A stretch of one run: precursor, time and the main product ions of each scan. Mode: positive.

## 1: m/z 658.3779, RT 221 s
Strong, over 30%: 245.097 / 583.322. Medium, 5 to 30%: 342.171 / 455.259 / 70.029 / 120.052 / 584.326 / 246.101 / 217.116 / 472.287 / 211.125 / 360.182 / 183.128 / 638.351 / 427.264 / 86.063 / 308.185 / 197.108 / 169.111 / 343.176 / 555.327 / 456.262 / 72.045 / 358.204 / 486.266 / 263.125 / 126.027 / 227.085 / 650.387 / 537.302 / 229.138 / 314.174 / 195.093 / 101.040. Weak, up to 5%: 620.338 / 148.034.

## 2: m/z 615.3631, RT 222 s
Strong, over 30%: 342.170 / 116.041 / 583.324 / 455.260 / 120.053 / 226.100 / 245.113 / 211.125 / 427.262 / 70.029 / 183.127 / 227.087 / 195.093 / 86.063. Medium, 5 to 30%: 169.110 / 472.285 / 456.264 / 308.185 / 584.324 / 217.115 / 84.011 / 296.183 / 101.040 / 72.045 / 409.239 / 537.303 / 197.108 / 555.329 / 314.176 / 167.095 / 343.175 / 486.268 / 126.026 / 523.813 / 358.201 / 391.225.

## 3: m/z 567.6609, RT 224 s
Strong, over 30%: 169.111 / 338.125 / 437.197 / 409.201. Medium, 5 to 30%: 86.063 / 197.109 / 231.153 / 70.029 / 510.800 / 118.058 / 183.127 / 511.301 / 170.114 / 241.065 / 550.287 / 404.721 / 339.127 / 438.199 / 211.125 / 496.801 / 310.200 / 388.733 / 410.203 / 213.068 / 461.262 / 410.243 / 195.056 / 405.221 / 232.156 / 559.328 / 390.722 / 367.226. Weak, up to 5%: 559.829 / 447.267 / 72.045 / 393.218.

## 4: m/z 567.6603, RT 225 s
Strong, over 30%: 169.111 / 338.124 / 437.197 / 197.108. Medium, 5 to 30%: 231.153 / 86.063 / 409.199 / 70.029 / 510.799 / 183.128 / 511.301 / 118.057 / 404.720 / 170.114 / 211.124 / 241.065 / 438.200 / 550.285 / 339.127 / 461.264 / 496.803 / 410.204 / 559.327 / 405.218 / 410.244 / 195.057 / 213.068 / 310.201 / 388.736 / 497.302 / 155.058 / 72.045. Weak, up to 5%: 461.763 / 559.832 / 390.720 / 120.053.

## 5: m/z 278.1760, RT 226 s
Strong, over 30%: 191.065 / 218.090 / 233.115 / 117.041 / 105.040 / 205.081 / 91.022 / 155.061 / 179.063 / 204.073 / 203.066. Medium, 5 to 30%: 178.056 / 278.176 / 129.042 / 192.070 / 193.080 / 115.025 / 219.094 / 217.083 / 141.043 / 234.119 / 206.084 / 190.057 / 118.044 / 156.064 / 84.047 / 231.099 / 106.043. Weak, up to 5%: 153.045 / 180.067 / 103.023 / 128.035 / 207.097 / 216.074 / 165.047 / 130.046.

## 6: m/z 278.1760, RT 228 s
Strong, over 30%: 191.064 / 233.115 / 218.091 / 117.041 / 205.081 / 105.039 / 91.022 / 179.063 / 155.061 / 204.073 / 203.066 / 278.176. Medium, 5 to 30%: 178.056 / 192.070 / 129.043 / 193.079 / 115.025 / 217.083 / 219.094 / 234.118 / 141.044 / 206.084 / 190.057 / 84.047 / 106.043 / 103.023 / 118.045 / 231.099 / 156.064. Weak, up to 5%: 153.045 / 207.097 / 180.066 / 165.047 / 128.034 / 194.084 / 154.052.

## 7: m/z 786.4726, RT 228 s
Strong, over 30%: 231.153 / 211.125 / 441.301 / 183.128 / 86.063 / 393.242 / 478.262 / 566.318 / 421.238. Medium, 5 to 30%: 324.216 / 280.152 / 614.844 / 552.319 / 566.818 / 615.346 / 442.304 / 552.819 / 671.389 / 671.889 / 70.030 / 308.148 / 232.156 / 479.265 / 209.073 / 711.396 / 394.246 / 615.847 / 567.320 / 360.185 / 683.401 / 185.142 / 422.241 / 189.066 / 728.434 / 169.111 / 461.263.

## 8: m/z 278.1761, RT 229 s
Strong, over 30%: 191.065 / 117.041 / 218.090 / 233.115 / 205.081 / 105.040 / 91.022 / 155.061 / 204.073 / 179.063 / 178.056 / 203.066. Medium, 5 to 30%: 192.071 / 278.175 / 129.043 / 193.080 / 115.025 / 217.083 / 234.118 / 141.044 / 219.093 / 190.057 / 106.043 / 103.023 / 206.084 / 156.064 / 153.045 / 118.044. Weak, up to 5%: 202.057 / 207.096 / 180.067 / 84.047 / 231.099 / 128.034 / 216.074 / 92.026.

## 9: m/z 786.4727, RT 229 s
Strong, over 30%: 231.153 / 211.125 / 86.063 / 183.128 / 441.301 / 393.242 / 478.263 / 421.239 / 566.317 / 280.151 / 189.066 / 324.216. Medium, 5 to 30%: 70.029 / 614.845 / 566.817 / 552.319 / 615.344 / 229.136 / 308.148 / 442.303 / 360.183 / 209.072 / 671.889 / 552.821 / 671.388 / 263.125 / 394.246 / 120.053 / 479.264 / 567.317 / 232.155 / 683.401 / 461.264 / 711.394 / 422.239 / 155.057.

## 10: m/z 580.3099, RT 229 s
Strong, over 30%: 263.124 / 229.136 / 169.110 / 70.029 / 86.064 / 239.123 / 120.052. Medium, 5 to 30%: 129.076 / 110.042 / 197.107 / 264.127 / 231.155 / 226.138 / 424.205 / 195.057 / 183.129 / 155.058 / 266.146 / 118.058 / 240.124 / 115.056 / 171.053 / 136.049 / 167.063 / 326.157 / 127.059 / 577.339 / 189.064 / 213.067 / 338.125 / 84.012 / 217.115.

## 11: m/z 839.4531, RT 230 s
Strong, over 30%: 508.273 / 409.201 / 583.323 / 607.344 / 381.205 / 509.277. Medium, 5 to 30%: 489.234 / 480.279 / 169.111 / 410.204 / 227.085 / 310.128 / 584.326 / 263.126 / 608.347 / 455.260 / 340.175 / 809.423 / 296.184 / 382.207 / 682.395 / 360.183 / 490.239 / 481.281 / 510.279 / 342.171 / 197.108 / 199.088 / 555.328 / 86.063 / 189.066 / 268.188 / 810.427 / 472.288. Weak, up to 5%: 292.117 / 456.262.

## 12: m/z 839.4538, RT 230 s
Strong, over 30%: 508.273 / 409.201 / 583.323 / 607.344 / 381.205 / 489.234 / 227.085. Medium, 5 to 30%: 509.276 / 169.111 / 480.277 / 410.203 / 310.127 / 584.325 / 263.126 / 608.349 / 455.259 / 340.178 / 809.424 / 360.182 / 342.171 / 189.067 / 86.064 / 197.108 / 296.185 / 437.197 / 490.238 / 382.207 / 292.117 / 472.288 / 481.281 / 268.186 / 199.088 / 810.432 / 70.029 / 510.278 / 682.391.

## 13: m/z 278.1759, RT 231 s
Strong, over 30%: 191.064 / 218.091 / 233.115 / 117.041 / 105.039 / 205.080 / 155.060 / 91.022 / 204.072 / 179.063 / 178.055 / 203.066 / 278.176. Medium, 5 to 30%: 129.042 / 192.070 / 205.057 / 115.025 / 193.079 / 190.057 / 217.083 / 233.053 / 206.086 / 219.093 / 251.064 / 141.043 / 180.067 / 234.119 / 118.044 / 103.023 / 84.048 / 156.066 / 153.045. Weak, up to 5%: 206.059 / 231.102 / 252.068 / 92.025.

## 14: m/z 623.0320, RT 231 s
Strong, over 30%: 540.003 / 623.032 / 477.985 / 558.014. Medium, 5 to 30%: 393.962 / 475.989 / 455.982 / 189.066 / 413.971 / 415.965 / 331.943 / 541.006 / 351.950 / 289.930 / 457.977. Weak, up to 5%: 353.946 / 395.958 / 269.923 / 171.055 / 290.915 / 287.934.

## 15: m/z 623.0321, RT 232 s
Strong, over 30%: 540.004 / 623.031 / 477.984 / 558.015. Medium, 5 to 30%: 475.989 / 393.963 / 455.982 / 189.066 / 413.970 / 331.943 / 415.966 / 351.951 / 541.006 / 457.979 / 289.930 / 290.915 / 353.946 / 373.956 / 120.052. Weak, up to 5%: 171.053 / 291.925 / 269.922 / 478.984 / 287.934 / 333.937 / 395.959 / 329.948 / 86.063 / 125.964 / 352.932.

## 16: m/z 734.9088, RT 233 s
Strong, over 30%: 189.066. Medium, 5 to 30%: 190.070 / 120.053 / 263.125 / 86.063 / 86.027 / 680.395 / 583.322 / 229.137 / 227.086. Weak, up to 5%: 70.029 / 155.058 / 171.054 / 681.395 / 652.404 / 567.309 / 397.203 / 644.009 / 601.335 / 318.134 / 169.112 / 211.128 / 188.081 / 622.032 / 284.112 / 129.075 / 573.339 / 132.039 / 143.092 / 183.126 / 718.360 / 584.327 / 455.260 / 369.207 / 510.283 / 143.055.

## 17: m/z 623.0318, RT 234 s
Strong, over 30%: 540.003 / 623.032 / 477.985 / 558.015. Medium, 5 to 30%: 393.963 / 475.990 / 455.982 / 413.970 / 415.966 / 331.943 / 351.951 / 541.006 / 189.066 / 289.930 / 457.978. Weak, up to 5%: 290.915 / 269.922 / 120.052 / 353.945 / 373.955 / 125.963 / 329.947 / 287.935 / 333.939.

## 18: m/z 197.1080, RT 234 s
Strong, over 30%: 154.049 / 197.108 / 98.028 / 124.084. Medium, 5 to 30%: 70.029 / 72.045 / 169.110 / 141.111 / 100.047 / 111.998 / 155.052 / 98.946 / 153.042 / 132.931 / 180.079 / 148.986 / 106.043.

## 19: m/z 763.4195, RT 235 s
Strong, over 30%: 189.066. Medium, 5 to 30%: 86.026 / 360.184 / 190.069 / 86.063 / 263.124 / 120.052 / 171.056 / 229.139 / 211.124 / 737.419 / 183.127 / 127.060. Weak, up to 5%: 169.110 / 601.334 / 70.029 / 155.057 / 284.113 / 115.057 / 199.086 / 129.074 / 143.092 / 136.049 / 245.101 / 624.339 / 454.231 / 760.862 / 719.409 / 573.343 / 361.194 / 72.045 / 326.194 / 110.040 / 707.394 / 302.160 / 409.200.

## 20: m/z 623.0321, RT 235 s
Strong, over 30%: 540.004 / 623.031 / 477.985 / 558.015. Medium, 5 to 30%: 393.963 / 475.988 / 455.982 / 413.970 / 415.965 / 331.943 / 351.951 / 189.066 / 541.004 / 457.979 / 289.931. Weak, up to 5%: 269.923 / 373.956 / 353.947 / 311.934 / 290.915 / 478.982 / 287.933 / 329.947.

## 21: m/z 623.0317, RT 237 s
Strong, over 30%: 540.003 / 623.031 / 477.986 / 558.014. Medium, 5 to 30%: 393.963 / 475.990 / 455.982 / 189.066 / 413.970 / 415.966 / 331.943 / 351.950 / 289.930 / 541.005 / 457.978 / 269.923. Weak, up to 5%: 290.915 / 353.946 / 395.959 / 291.926 / 287.934 / 329.948 / 333.938 / 373.956 / 125.964 / 86.026.

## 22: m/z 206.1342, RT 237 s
Strong, over 30%: 105.039. Medium, 5 to 30%: 103.023 / 79.020 / 106.043. Weak, up to 5%: 130.972 / 150.944 / 77.003 / 148.988 / 119.054.

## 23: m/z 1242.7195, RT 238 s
Strong, over 30%: 1242.719 / 789.418 / 601.332 / 1054.633. Medium, 5 to 30%: 790.419 / 573.339 / 1055.641 / 602.334 / 771.448 / 884.532 / 1056.641 / 431.220 / 941.558 / 341.205 / 488.249 / 454.301 / 360.182 / 318.133 / 885.535 / 426.301 / 772.443 / 155.049 / 574.337. Weak, up to 5%: 189.069 / 942.545 / 791.424 / 403.225 / 619.344 / 743.444 / 204.067 / 1036.636 / 583.320 / 1026.638 / 714.426 / 658.359 / 1027.653.

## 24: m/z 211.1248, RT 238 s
Strong, over 30%: 154.049 / 98.029 / 138.101 / 211.124 / 70.029 / 183.127 / 114.062. Medium, 5 to 30%: 86.062 / 155.128 / 72.009 / 153.041 / 127.059 / 184.130 / 111.998 / 194.091 / 99.033 / 104.982 / 130.974 / 91.022 / 167.039 / 86.025 / 149.083 / 165.114 / 137.042 / 72.047 / 126.051 / 95.047.

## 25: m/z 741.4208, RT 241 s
Strong, over 30%: 283.094 / 380.151 / 255.097. Medium, 5 to 30%: 381.155 / 493.240 / 284.097 / 227.100 / 465.242 / 86.063 / 120.052 / 494.242 / 70.029 / 183.127 / 263.123 / 256.101 / 189.066 / 127.059 / 211.126 / 171.053 / 155.057. Weak, up to 5%: 129.075 / 231.151 / 229.135 / 622.029 / 226.137 / 352.157 / 226.101 / 382.161 / 360.183 / 169.113 / 466.246 / 86.027 / 244.114 / 110.041 / 441.299 / 217.115.

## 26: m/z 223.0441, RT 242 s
Strong, over 30%: 208.992 / 207.013 / 190.978. Medium, 5 to 30%: 151.002 / 169.013 / 209.992 / 148.988 / 130.975 / 180.958 / 170.990 / 196.956 / 132.986 / 191.983 / 210.990 / 73.012 / 112.961 / 192.972. Weak, up to 5%: 214.966 / 98.943 / 166.999 / 223.042 / 162.953 / 194.982 / 178.941 / 208.013 / 118.971 / 103.025.

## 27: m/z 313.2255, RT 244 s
Strong, over 30%: 141.101 / 93.037 / 277.200. Medium, 5 to 30%: 135.089 / 130.975 / 81.036 / 153.103 / 127.084 / 109.071 / 133.075 / 107.056 / 163.090 / 99.048 / 119.056 / 105.038 / 129.074 / 169.100 / 97.069 / 161.110 / 79.018 / 95.053 / 151.090 / 185.112 / 149.110 / 171.097 / 154.135 / 195.120 / 71.049 / 175.087 / 131.058 / 67.018 / 142.103 / 148.987 / 121.074 / 127.068 / 147.092.

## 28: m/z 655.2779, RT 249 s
Strong, over 30%: 655.276. Medium, 5 to 30%: 86.063 / 104.022 / 291.069 / 360.182 / 263.124 / 300.143 / 487.319 / 313.211. Weak, up to 5%: 404.160 / 228.116 / 129.076 / 147.087 / 600.404 / 260.181 / 596.264 / 201.105 / 120.051 / 86.027 / 127.059 / 143.093 / 527.281 / 414.195 / 155.056 / 488.321 / 84.047 / 217.117 / 263.073 / 341.208 / 171.051 / 226.138 / 187.050 / 273.061 / 597.263 / 475.197 / 361.187.

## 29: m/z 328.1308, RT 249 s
Strong, over 30%: 113.031 / 298.118 / 268.106. Medium, 5 to 30%: 238.095 / 259.099 / 257.104 / 275.114 / 227.088 / 245.101 / 229.087 / 269.110 / 287.117. Weak, up to 5%: 239.100 / 217.087 / 208.079 / 222.099 / 258.110 / 289.113 / 232.094 / 299.120 / 250.092 / 247.101 / 110.040 / 209.087 / 114.035 / 277.112 / 280.108 / 152.045 / 202.082 / 221.086 / 68.996 / 230.088 / 120.051 / 148.987 / 220.083.

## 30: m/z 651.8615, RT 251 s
Strong, over 30%: 86.063 / 291.070 / 404.159 / 104.022 / 487.319 / 300.143 / 360.183 / 129.075 / 600.409 / 120.053 / 263.075 / 376.163 / 263.123 / 228.117 / 475.198. Medium, 5 to 30%: 260.181 / 341.207 / 127.058 / 171.054 / 488.317 / 147.087 / 590.230 / 155.057 / 313.212 / 229.138 / 185.107 / 70.029 / 292.072 / 293.070 / 143.093 / 601.411 / 430.292 / 414.192 / 130.056 / 227.086 / 197.108.

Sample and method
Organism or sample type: Staphylococcus sp.
MS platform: impact HD
Extract: SPE HLB, 100% MeOH elution
Material: culture extract of skin isolate
Medium: TSB
Setting: human skin isolate
Study: Human Skin Microbiome Isolates
Tags: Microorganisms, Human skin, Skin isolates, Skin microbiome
